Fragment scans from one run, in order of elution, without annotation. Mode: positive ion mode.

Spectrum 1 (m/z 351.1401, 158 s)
105.0628; 4 / 127.0000; 20 / 127.0454; 3 / 149.0220; 3 / 169.0886; 5 / 170.0939; 5 / 177.0049; 6 / 183.1059; 6 / 189.0004; 3 / 203.0249; 5
205.0639; 3 / 207.0618; 3 / 219.0114; 4 / 225.0286; 5 / 237.0313; 3 / 238.0190; 4 / 243.0564; 4 / 245.1166; 3 / 247.0751; 4 / 247.1303; 84
248.1434; 11 / 261.0559; 4 / 265.1405; 21 / 266.1461; 3 / 271.0546; 12 / 288.1547; 4 / 289.0628; 3 / 299.0770; 4 / 299.1108; 3 / 315.1889; 4
322.0972; 5 / 327.0174; 3 / 329.0592; 8 / 333.9953; 3 / 344.9929; 3 / 351.1417; 100

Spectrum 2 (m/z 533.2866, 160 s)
89.0584; 21 / 127.0389; 16 / 133.1014; 32 / 147.0994; 20 / 160.0736; 18 / 161.0697; 12 / 163.0290; 18 / 177.0532; 45 / 179.0180; 12 / 185.1160; 12
201.1624; 12 / 207.0672; 22 / 207.0957; 18 / 208.0750; 15 / 237.0771; 14 / 249.0419; 15 / 253.0235; 13 / 266.1537; 12 / 286.1681; 16 / 308.1136; 18
309.1180; 13 / 320.0835; 13 / 335.2134; 15 / 353.1960; 12 / 367.1289; 13 / 385.1283; 25 / 442.9804; 14 / 480.1734; 15 / 485.2850; 15 / 496.2618; 12
512.1606; 16 / 517.3190; 37 / 526.1340; 18 / 531.1998; 21 / 531.2639; 20 / 533.2822; 100

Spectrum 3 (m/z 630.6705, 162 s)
85.0282; 12 / 129.0508; 4 / 147.0654; 7 / 151.0800; 4 / 153.0197; 21 / 171.0293; 4 / 177.0481; 9 / 178.0603; 4 / 179.0317; 4 / 195.0303; 3
261.1434; 3 / 264.0659; 3 / 301.0694; 10 / 303.0857; 100 / 304.0893; 29 / 325.0681; 4 / 331.1014; 6 / 344.0245; 6 / 345.0973; 8 / 346.0872; 3
375.0492; 3 / 377.0550; 6 / 395.0612; 6 / 413.1234; 6 / 431.1315; 3 / 449.1411; 18 / 450.1417; 6 / 465.1380; 19 / 466.1417; 7 / 476.1107; 19
477.1141; 6 / 487.1226; 3 / 521.1047; 4 / 607.1357; 3 / 611.2018; 3 / 630.6743; 8

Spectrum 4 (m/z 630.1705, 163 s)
85.0275; 6 / 86.0375; 3 / 129.0511; 10 / 147.0498; 3 / 147.0666; 3 / 149.0619; 4 / 153.0158; 18 / 171.0276; 3 / 177.0539; 12 / 178.0544; 3
195.0268; 4 / 203.0316; 3 / 219.0249; 8 / 263.0508; 4 / 281.0652; 3 / 301.0716; 7 / 303.0858; 100 / 304.0890; 25 / 305.0936; 4 / 331.0993; 15
345.0954; 4 / 359.0400; 4 / 377.0517; 6 / 395.0648; 5 / 395.1147; 4 / 396.0653; 3 / 431.1403; 4 / 449.1440; 16 / 465.1384; 23 / 466.1454; 5
476.1139; 22 / 477.1108; 5 / 507.1428; 2 / 609.1810; 2 / 611.1911; 7 / 630.1744; 12

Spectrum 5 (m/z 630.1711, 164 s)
83.0489; 2 / 85.0281; 5 / 105.0348; 2 / 129.0528; 6 / 137.0638; 2 / 145.0499; 3 / 147.0634; 12 / 151.0869; 2 / 153.0186; 21 / 177.0562; 10
179.0327; 3 / 269.0386; 3 / 281.0696; 5 / 301.0679; 3 / 303.0843; 100 / 304.0882; 16 / 305.0851; 3 / 341.0341; 2 / 345.0953; 4 / 359.0508; 4
369.0925; 3 / 377.0482; 11 / 395.0683; 4 / 413.1179; 4 / 431.1329; 10 / 449.1445; 22 / 450.1480; 5 / 463.1184; 3 / 465.1382; 24 / 466.1360; 6
475.1010; 3 / 476.1162; 23 / 477.1190; 4 / 609.1755; 2 / 611.1983; 7 / 630.1702; 17

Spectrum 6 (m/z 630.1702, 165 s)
85.0271; 3 / 129.0537; 11 / 147.0642; 11 / 153.0167; 9 / 177.0309; 2 / 177.0548; 11 / 179.0314; 3 / 195.0259; 3 / 207.0641; 3 / 219.0169; 6
263.0615; 4 / 281.0648; 6 / 301.0673; 6 / 303.0857; 100 / 304.0891; 14 / 331.0977; 7 / 345.0948; 6 / 359.0432; 5 / 369.0947; 3 / 377.0485; 5
395.0694; 4 / 413.1314; 3 / 431.1323; 13 / 432.1364; 2 / 449.1427; 28 / 450.1454; 7 / 463.1249; 2 / 465.1388; 31 / 466.1413; 14 / 476.1165; 31
477.1284; 6 / 478.1073; 3 / 610.1890; 2 / 611.1954; 12 / 612.1886; 2 / 630.1712; 22

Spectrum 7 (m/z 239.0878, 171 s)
198.0863; 15 / 206.1090; 10 / 213.0945; 7 / 239.0857; 100

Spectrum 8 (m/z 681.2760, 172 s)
121.0720; 9 / 135.1181; 10 / 140.0701; 11 / 149.0895; 10 / 189.0499; 9 / 203.0715; 10 / 207.0656; 11 / 217.1575; 9 / 259.1036; 8 / 271.1355; 8
301.1161; 9 / 302.1320; 12 / 303.1316; 11 / 313.1203; 10 / 317.0692; 10 / 319.0383; 9 / 319.1235; 41 / 323.2582; 12 / 337.1377; 45 / 338.1206; 10
338.1438; 9 / 339.1111; 9 / 345.1439; 25 / 353.0869; 15 / 354.0740; 9 / 354.1200; 9 / 369.0962; 9 / 377.0503; 11 / 377.0887; 100 / 378.0894; 9
426.6541; 10 / 447.1539; 10 / 455.1232; 9 / 663.2635; 14 / 664.0990; 9 / 679.2670; 17

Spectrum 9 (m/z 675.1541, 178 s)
103.0461; 16 / 127.0323; 13 / 164.0720; 17 / 175.0429; 14 / 177.0565; 17 / 178.0506; 17 / 207.0668; 16 / 229.0541; 17 / 245.1106; 21 / 257.0078; 13
262.0340; 13 / 269.1165; 14 / 309.1065; 13 / 325.1186; 13 / 329.1519; 16 / 349.1201; 15 / 361.2465; 13 / 383.0976; 17 / 393.0928; 25 / 415.1062; 14
431.0205; 18 / 432.0989; 13 / 473.1840; 14 / 514.2322; 13 / 517.6669; 15 / 519.2756; 13 / 577.1891; 14 / 583.2558; 20 / 616.2641; 14 / 647.1513; 13
648.2300; 15 / 657.2012; 14 / 673.2685; 33 / 673.3236; 25 / 673.3504; 34 / 675.1609; 100

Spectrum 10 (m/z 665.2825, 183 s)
133.0811; 30 / 136.0750; 27 / 150.0571; 37 / 157.0697; 31 / 173.0454; 24 / 177.1138; 56 / 179.0660; 26 / 223.1453; 24 / 229.0922; 27 / 263.1625; 25
273.1172; 24 / 301.1120; 49 / 311.1472; 27 / 313.1190; 25 / 322.1282; 25 / 327.0984; 35 / 334.1175; 32 / 347.1825; 38 / 370.0719; 27 / 388.1218; 27
406.1708; 30 / 408.1573; 26 / 447.2047; 30 / 449.1841; 25 / 474.1673; 31 / 475.1720; 62 / 476.1744; 57 / 510.2508; 29 / 513.1497; 29 / 575.2432; 28
598.1073; 26 / 615.2324; 35 / 615.2634; 71 / 616.2514; 100 / 647.2878; 81 / 663.3659; 35

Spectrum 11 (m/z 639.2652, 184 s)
95.0817; 13 / 107.0460; 16 / 110.0317; 13 / 121.1003; 91 / 122.1026; 25 / 127.0422; 14 / 133.0252; 14 / 133.0654; 15 / 149.0939; 37 / 150.0941; 30
167.1089; 28 / 170.1320; 14 / 177.0607; 26 / 191.0679; 22 / 207.0583; 25 / 231.0724; 13 / 237.1853; 13 / 257.0815; 20 / 293.1340; 37 / 300.2176; 15
305.1516; 14 / 311.1487; 100 / 312.1472; 22 / 317.9909; 15 / 333.0936; 23 / 339.2533; 42 / 355.0999; 13 / 374.1609; 17 / 451.1523; 13 / 461.1725; 13
526.1885; 20 / 554.2937; 15 / 569.3578; 20 / 576.3387; 16 / 595.2151; 14 / 636.2733; 15

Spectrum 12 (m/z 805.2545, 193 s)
86.0385; 4 / 167.1052; 6 / 177.0539; 5 / 181.0846; 4 / 189.1285; 4 / 195.0643; 5 / 205.1224; 4 / 215.1146; 4 / 220.0728; 4 / 226.0872; 6
253.0831; 9 / 255.0649; 15 / 255.0990; 5 / 256.0651; 5 / 269.0782; 5 / 270.0881; 23 / 270.1403; 4 / 271.0425; 4 / 271.0929; 11 / 282.9641; 6
283.0985; 26 / 284.1005; 5 / 285.0945; 4 / 286.1461; 4 / 302.1004; 4 / 320.0965; 4 / 329.1016; 100 / 330.1068; 10 / 366.1359; 4 / 443.1452; 5
497.1438; 14 / 498.1532; 6 / 555.2597; 4 / 638.9280; 4 / 713.3835; 4 / 803.3050; 6

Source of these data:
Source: Citrus sinensis
MS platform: maXis 4G
Study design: Leaf tissues from one branch of a Bridal Sachet sweet orange plant were sampled for a 3D leaf metabolite mapping experiment. Healthy and HLB (citrus greening)-infected plants were sampled.
Material: leaf
Extract: ethanol (100%)
Data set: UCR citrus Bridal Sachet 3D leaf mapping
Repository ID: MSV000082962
